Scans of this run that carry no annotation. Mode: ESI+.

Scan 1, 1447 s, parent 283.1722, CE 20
{41.0382, 78.2}
{45.0326, 79.2}
{55.0248, 40.6}
{55.0529, 14.9}
{55.9326, 28.7}
{57.0691, 100.0}
{70.9579, 25.7}
{73.0275, 61.4}
{95.0852, 49.5}
{107.5805, 8.9}
{108.3677, 8.9}
{181.0343, 63.4}
{181.0849, 32.7}
{211.8673, 33.7}
{247.2392, 22.8}

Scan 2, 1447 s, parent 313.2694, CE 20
{46.0375, 100.0}
{58.0739, 98.3}
{137.1374, 66.1}
{167.8789, 15.3}
{189.9993, 45.8}
{313.2693, 59.3}

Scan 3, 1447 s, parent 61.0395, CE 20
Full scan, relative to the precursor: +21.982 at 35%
{43.9837, 100.0}
{45.4637, 21.9}

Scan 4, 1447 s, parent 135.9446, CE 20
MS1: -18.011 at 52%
{49.6619, 45.0}
{55.9338, 100.0}
{93.3556, 45.0}

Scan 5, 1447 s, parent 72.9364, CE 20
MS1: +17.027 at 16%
{55.9347, 100.0}
{68.3292, 30.0}

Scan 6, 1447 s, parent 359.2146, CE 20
{57.0706, 53.1}
{67.0531, 100.0}
{190.0790, 42.8}
{209.0826, 34.7}
{307.0936, 18.4}

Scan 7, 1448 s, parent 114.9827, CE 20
{47.0025, 11.2}
{55.9356, 100.0}
{82.3606, 11.2}

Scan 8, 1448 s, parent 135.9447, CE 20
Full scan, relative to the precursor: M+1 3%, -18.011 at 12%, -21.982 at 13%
{55.9343, 100.0}
{96.2494, 17.7}

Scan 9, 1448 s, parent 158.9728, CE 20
{43.0174, 53.4}
{55.9342, 12.5}
{56.9419, 100.0}
{70.9600, 27.3}

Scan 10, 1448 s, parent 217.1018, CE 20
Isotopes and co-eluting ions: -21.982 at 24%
{41.0392, 67.5}
{45.0367, 43.4}
{56.9422, 100.0}
{57.0451, 10.8}
{70.9588, 77.1}
{72.9371, 53.0}
{99.0793, 39.8}
{130.9780, 72.3}
{158.9726, 26.5}
{193.2166, 10.8}

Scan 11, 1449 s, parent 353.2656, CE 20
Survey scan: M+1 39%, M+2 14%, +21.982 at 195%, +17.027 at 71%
{41.0413, 100.0}
{89.0585, 66.7}
{121.0660, 60.3}
{180.0289, 14.3}
{227.1263, 82.5}
{305.9261, 52.4}
{337.1786, 57.1}
{341.0554, 44.4}
{353.2636, 58.7}

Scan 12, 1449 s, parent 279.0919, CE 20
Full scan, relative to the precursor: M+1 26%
{55.9344, 39.6}
{56.9418, 59.5}
{57.0350, 11.2}
{70.9575, 44.0}
{97.9327, 49.1}
{135.9462, 23.3}
{142.9784, 33.6}
{145.1026, 37.9}
{154.1276, 30.2}
{158.9734, 100.0}
{159.9555, 43.1}
{173.0505, 30.2}
{176.9698, 37.9}
{176.9846, 48.3}
{205.0189, 42.2}
{218.0195, 32.8}
{233.0724, 47.4}
{279.0883, 20.7}

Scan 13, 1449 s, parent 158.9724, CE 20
{55.7644, 20.0}
{55.9334, 73.3}
{56.9420, 68.9}
{70.9578, 100.0}
{79.8299, 20.0}
{151.6843, 20.0}

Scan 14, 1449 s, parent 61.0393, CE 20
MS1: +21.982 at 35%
{43.9909, 100.0}
{49.1757, 23.1}

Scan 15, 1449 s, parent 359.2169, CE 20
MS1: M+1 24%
{61.0287, 80.3}
{112.8387, 14.8}
{128.8700, 100.0}
{172.8615, 39.4}
{218.8269, 68.8}
{297.8735, 50.8}
{341.3049, 47.5}

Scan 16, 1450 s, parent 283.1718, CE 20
{42.0335, 40.9}
{45.0320, 100.0}
{55.0534, 41.9}
{62.3345, 9.7}
{73.0246, 45.2}
{74.9143, 9.7}
{101.1568, 9.7}
{165.1646, 30.1}
{173.1303, 43.0}
{177.0718, 9.7}
{180.9961, 62.4}
{187.0430, 36.5}
{191.1756, 40.9}
{279.2849, 9.7}

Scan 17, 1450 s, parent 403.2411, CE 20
{155.9846, 43.4}
{196.1883, 11.8}
{237.7527, 11.8}
{403.2441, 100.0}

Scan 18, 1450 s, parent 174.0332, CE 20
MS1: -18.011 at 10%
{117.4342, 100.0}
{166.9150, 100.0}

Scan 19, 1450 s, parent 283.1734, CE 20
{41.0380, 14.1}
{43.0540, 11.2}
{45.0333, 100.0}
{55.0545, 47.7}
{55.9331, 8.5}
{57.0693, 29.7}
{71.0831, 10.9}
{198.2190, 13.2}
{209.9928, 10.6}

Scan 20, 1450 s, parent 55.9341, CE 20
{42.8323, 6.9}
{55.9335, 100.0}

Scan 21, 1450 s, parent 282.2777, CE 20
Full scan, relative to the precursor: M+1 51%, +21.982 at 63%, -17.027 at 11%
{45.0343, 80.8}
{55.0542, 100.0}
{57.0765, 11.3}
{83.0841, 27.8}
{96.0889, 21.9}
{135.9455, 34.4}
{153.1244, 15.2}
{167.9153, 28.5}
{178.0897, 6.0}
{181.1571, 21.9}

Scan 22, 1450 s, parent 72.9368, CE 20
{55.9345, 100.0}
{66.3482, 26.5}

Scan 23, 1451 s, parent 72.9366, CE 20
{55.9348, 100.0}
{72.9372, 23.6}

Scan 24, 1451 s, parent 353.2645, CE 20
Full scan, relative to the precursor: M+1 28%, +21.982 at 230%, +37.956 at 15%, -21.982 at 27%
{43.0557, 58.6}
{45.0397, 100.0}
{57.0698, 62.8}
{79.9002, 12.9}
{83.0210, 57.1}
{282.2925, 12.9}

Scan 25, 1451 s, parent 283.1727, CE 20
{41.0389, 19.4}
{42.0416, 19.8}
{43.0536, 31.3}
{43.9921, 4.1}
{44.0242, 8.8}
{45.0331, 100.0}
{46.9874, 4.1}
{57.0333, 27.2}
{57.0702, 16.1}
{69.0719, 16.1}
{70.0722, 27.7}
{83.0867, 13.4}
{133.0843, 17.5}
{177.9936, 18.9}
{241.1014, 16.1}
{266.2527, 20.3}

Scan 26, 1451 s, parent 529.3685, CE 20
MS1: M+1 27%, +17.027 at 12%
{45.0325, 100.0}
{57.0679, 71.1}
{59.9455, 17.3}
{87.8671, 17.3}
{133.0838, 86.5}
{177.1114, 84.6}
{195.1638, 17.3}
{256.9510, 17.3}
{289.2487, 75.0}
{291.2267, 53.9}
{291.9276, 17.3}
{395.8596, 36.5}
{403.2336, 69.2}
{435.8241, 98.1}
{484.0094, 61.5}

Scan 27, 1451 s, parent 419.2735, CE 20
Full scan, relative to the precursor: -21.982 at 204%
{41.9909, 8.7}
{173.0718, 13.6}
{245.8822, 36.9}
{352.8112, 32.0}
{359.2144, 38.8}
{376.9219, 39.8}
{419.2756, 100.0}

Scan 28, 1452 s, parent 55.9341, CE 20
{42.4607, 28.1}
{44.2594, 28.1}
{55.9347, 100.0}

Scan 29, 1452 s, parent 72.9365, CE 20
{44.6618, 11.0}
{45.6567, 11.0}
{55.9355, 100.0}
{61.6193, 11.0}
{72.9357, 36.6}

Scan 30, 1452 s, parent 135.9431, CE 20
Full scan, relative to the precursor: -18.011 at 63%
{115.1730, 100.0}

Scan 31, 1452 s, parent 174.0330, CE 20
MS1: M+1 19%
{128.9696, 100.0}

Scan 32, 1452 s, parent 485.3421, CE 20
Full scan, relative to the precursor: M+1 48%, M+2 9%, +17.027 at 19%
{45.0321, 100.0}
{57.0699, 50.0}
{292.8091, 8.0}
{315.1801, 30.3}
{359.2017, 29.5}
{441.3208, 33.0}

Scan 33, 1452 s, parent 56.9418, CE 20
{55.9339, 100.0}

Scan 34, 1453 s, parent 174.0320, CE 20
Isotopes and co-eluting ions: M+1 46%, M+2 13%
{41.7773, 100.0}
{43.0609, 100.0}
{168.1519, 100.0}

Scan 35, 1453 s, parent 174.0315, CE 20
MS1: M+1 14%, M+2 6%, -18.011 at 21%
{46.5360, 100.0}
{46.6927, 100.0}
{139.8104, 100.0}
{146.5142, 100.0}
{157.1410, 100.0}

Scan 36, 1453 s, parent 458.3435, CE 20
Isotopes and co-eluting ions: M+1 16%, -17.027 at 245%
{45.0349, 100.0}
{56.0276, 11.2}
{177.1114, 56.2}
{196.2059, 11.2}
{228.1485, 35.0}
{252.8351, 41.3}
{401.7884, 11.2}
{441.3190, 35.0}
{454.7082, 11.2}

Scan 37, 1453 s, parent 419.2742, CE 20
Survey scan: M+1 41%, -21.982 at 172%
{92.1265, 19.2}
{142.8805, 19.2}
{149.0253, 72.4}
{260.1859, 19.2}
{297.9121, 48.9}
{301.2440, 19.2}
{353.4109, 19.2}
{358.9280, 19.2}
{419.2763, 100.0}

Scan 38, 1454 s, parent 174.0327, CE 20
{49.5976, 15.8}
{51.9516, 15.8}
{56.9404, 86.0}
{64.2198, 15.8}
{79.2608, 15.8}
{131.0175, 100.0}

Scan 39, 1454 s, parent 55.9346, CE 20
{55.9332, 100.0}

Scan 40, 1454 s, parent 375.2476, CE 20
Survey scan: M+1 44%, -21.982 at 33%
{60.0795, 2.6}
{114.0423, 2.6}
{157.0937, 2.6}
{183.0253, 2.6}
{198.9274, 11.9}
{317.8505, 13.0}
{375.2464, 100.0}

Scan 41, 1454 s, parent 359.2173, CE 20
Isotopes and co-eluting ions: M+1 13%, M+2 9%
{61.8960, 14.5}
{134.9913, 43.6}
{148.9194, 100.0}
{317.3802, 14.5}
{359.2133, 48.4}

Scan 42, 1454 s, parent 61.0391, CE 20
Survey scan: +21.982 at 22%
{50.8451, 100.0}

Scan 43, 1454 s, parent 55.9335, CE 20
{55.9329, 100.0}

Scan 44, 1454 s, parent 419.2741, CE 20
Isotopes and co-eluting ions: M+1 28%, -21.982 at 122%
{83.0151, 64.6}
{139.0736, 13.8}
{144.1458, 13.8}
{316.8374, 38.5}
{359.2139, 16.9}
{376.2779, 40.0}
{403.2357, 56.9}
{419.2709, 100.0}

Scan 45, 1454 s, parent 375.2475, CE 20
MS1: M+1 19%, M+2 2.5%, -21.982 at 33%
{71.0849, 19.1}
{125.8762, 5.5}
{180.8247, 15.1}
{210.9669, 12.6}
{225.9595, 15.1}
{255.9895, 14.1}
{375.2503, 100.0}

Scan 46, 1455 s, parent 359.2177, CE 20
{55.9345, 62.5}
{61.0399, 91.1}
{64.9803, 16.1}
{133.9612, 16.1}
{135.7023, 16.1}
{149.1399, 16.1}
{188.5156, 16.1}
{217.9821, 16.1}
{224.9968, 62.5}
{239.9368, 100.0}
{339.7499, 19.6}

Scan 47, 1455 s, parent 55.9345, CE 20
{55.9333, 100.0}

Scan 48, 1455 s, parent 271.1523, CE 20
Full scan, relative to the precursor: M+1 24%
{51.9415, 56.7}
{130.9804, 63.3}
{133.0711, 80.0}
{141.9558, 63.3}
{148.9590, 56.7}
{150.9345, 66.7}
{166.9575, 100.0}
{194.9023, 50.0}
{210.9644, 70.0}
{211.1378, 63.3}
{213.0010, 66.7}
{227.9919, 53.3}
{255.1264, 18.3}

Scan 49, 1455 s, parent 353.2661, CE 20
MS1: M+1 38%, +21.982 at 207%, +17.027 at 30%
{44.0127, 100.0}
{51.0661, 17.3}
{57.0703, 82.7}
{73.0266, 98.1}
{250.9774, 71.1}

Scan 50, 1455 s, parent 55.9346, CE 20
{55.9346, 100.0}

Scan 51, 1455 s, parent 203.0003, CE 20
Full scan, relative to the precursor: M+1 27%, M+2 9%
{43.0216, 100.0}
{100.9435, 33.3}

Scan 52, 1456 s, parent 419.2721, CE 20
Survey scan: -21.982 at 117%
{118.8693, 15.5}
{226.8959, 94.8}
{232.2928, 15.5}
{327.7681, 15.5}
{353.0328, 15.5}
{419.2732, 100.0}

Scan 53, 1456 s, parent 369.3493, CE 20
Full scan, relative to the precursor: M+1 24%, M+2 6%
{45.0326, 90.0}
{45.0374, 100.0}
{61.0397, 98.0}
{81.0705, 20.0}
{165.0964, 60.0}
{189.9277, 68.0}
{227.1268, 66.0}
{263.2167, 18.0}
{347.1895, 64.0}

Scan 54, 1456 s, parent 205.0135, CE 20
{55.9348, 100.0}
{100.9675, 72.2}
{124.2513, 16.7}
{135.5833, 16.7}
{151.5972, 16.7}
{186.0874, 55.6}

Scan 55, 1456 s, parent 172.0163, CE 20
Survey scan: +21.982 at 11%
{46.5746, 100.0}
{54.1611, 100.0}
{70.5346, 100.0}
{82.5832, 100.0}
{108.6542, 100.0}

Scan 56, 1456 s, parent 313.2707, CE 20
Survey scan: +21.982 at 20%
{45.0335, 51.5}
{71.0902, 75.8}
{73.0283, 100.0}
{87.9533, 30.3}
{122.9707, 57.6}
{147.8945, 51.5}
{148.9138, 62.1}
{158.9289, 42.4}

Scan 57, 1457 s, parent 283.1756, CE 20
{41.0385, 100.0}
{43.0534, 30.0}
{45.0327, 72.0}
{45.0427, 37.0}
{69.0720, 74.0}
{71.6531, 9.0}
{80.9472, 43.0}
{164.9838, 29.0}
{173.9942, 49.0}
{241.2720, 31.0}
{245.8982, 22.0}

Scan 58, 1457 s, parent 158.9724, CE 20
{55.9349, 56.4}
{56.9406, 100.0}

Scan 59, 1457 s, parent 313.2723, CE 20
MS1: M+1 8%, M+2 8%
{137.9821, 100.0}
{196.8008, 100.0}
{209.9359, 100.0}
{243.4477, 100.0}

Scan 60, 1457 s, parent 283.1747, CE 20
{41.0384, 100.0}
{43.0174, 72.9}
{44.0138, 59.3}
{45.0332, 51.9}
{57.0695, 90.1}
{59.0534, 56.8}
{69.0706, 80.2}
{98.9569, 39.5}
{107.0852, 48.1}
{135.1171, 65.4}
{160.8829, 64.2}
{163.1548, 25.9}
{177.1087, 17.3}
{188.9600, 28.4}
{243.2465, 45.7}

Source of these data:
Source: Homo sapiens
Instrument: Bruker TIMS tof MS
Study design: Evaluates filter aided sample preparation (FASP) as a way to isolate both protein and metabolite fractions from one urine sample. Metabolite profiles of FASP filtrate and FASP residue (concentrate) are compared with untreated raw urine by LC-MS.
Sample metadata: extract: FASP residue (concentrate); material: urine; chromatography: Reversed phase; Bruker Intensity Solo 1.8 C18-2 (2.1 × 100 mm 1.8 μm 90 Å)
Dataset: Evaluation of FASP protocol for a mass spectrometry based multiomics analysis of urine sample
